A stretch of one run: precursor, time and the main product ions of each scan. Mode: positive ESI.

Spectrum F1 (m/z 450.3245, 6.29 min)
Intense (>25%):
450.327 138.024
Moderate (5-25%):
198.045
Faint (<5%):
448.312 403.688 389.221 381.755 346.348 343.203 339.223 338.254 180.034 169.023 139.994

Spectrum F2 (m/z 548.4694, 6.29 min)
Intense (>25%):
548.473 270.283 219.176
Moderate (5-25%):
303.189 288.291 271.284 249.156 220.184
Faint (<5%):
545.429 509.197 478.254 420.757 300.879 104.094

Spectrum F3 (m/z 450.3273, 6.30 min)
Intense (>25%):
450.324 138.021
Moderate (5-25%):
403.759 198.045
Faint (<5%):
436.756 418.773 403.213 356.249 351.082 295.207 184.038 140.020 125.000 78.967

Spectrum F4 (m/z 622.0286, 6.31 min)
Intense (>25%):
622.028
Moderate (5-25%):
619.374 558.032 540.999 539.997 504.333 478.327 393.972 290.926 287.940 269.936 267.941 264.931 212.916

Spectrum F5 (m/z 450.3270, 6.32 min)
Intense (>25%):
450.328 138.024
Moderate (5-25%):
339.223 331.215 249.015 198.042 183.062
Faint (<5%):
447.286 427.230 369.163 356.248 194.838 139.016 120.012

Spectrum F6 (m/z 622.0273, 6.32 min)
Intense (>25%):
622.025
Moderate (5-25%):
619.344 558.025 540.002 522.616 497.240 465.709 393.970 373.966 289.934 283.985 228.920 184.078
Faint (<5%):
352.993

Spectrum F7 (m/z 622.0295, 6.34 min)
Intense (>25%):
622.028
Moderate (5-25%):
619.328 558.012 540.008 525.265 478.323 477.996 403.750 351.964 289.949 184.081
Faint (<5%):
458.878 329.958 292.928

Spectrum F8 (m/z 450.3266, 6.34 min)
Intense (>25%):
450.325 138.023
Moderate (5-25%):
419.280 404.766 403.764 395.775 390.755 374.140 306.892 198.046 149.015 140.022 125.003 120.013

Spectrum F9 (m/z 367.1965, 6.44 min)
Intense (>25%):
367.197
Moderate (5-25%):
365.305 365.137 354.842 311.296
Faint (<5%):
331.221 329.246 317.209 243.097 233.075 216.066 209.056 207.046 131.002

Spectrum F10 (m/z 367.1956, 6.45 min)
Intense (>25%):
367.195 311.297
Moderate (5-25%):
365.274 365.136 340.296 326.663 317.191 314.208 310.853 307.113 279.102 269.103 203.131 168.046

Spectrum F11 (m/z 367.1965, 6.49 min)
Intense (>25%):
367.195 365.278
Moderate (5-25%):
365.152 348.212 321.122 311.292 237.088 214.096 184.108 181.129 169.053 159.051 152.062 94.077

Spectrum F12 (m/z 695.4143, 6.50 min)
Intense (>25%):
695.413
Moderate (5-25%):
641.333 184.073
Faint (<5%):
692.461 691.454 642.354 551.491 544.297 382.426 367.185 332.977 315.000 314.185 274.088

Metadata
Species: Mus musculus
Instrument: Bruker impact HD (Q-TOF)
Preparation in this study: Untargeted LC-MS/MS on a Bruker impact HD Q-TOF of extracts from maternal and fetal tissues, serum, urine, feces and cecal content.
Time: embryonic day 17.5
Material: fetal brain
Data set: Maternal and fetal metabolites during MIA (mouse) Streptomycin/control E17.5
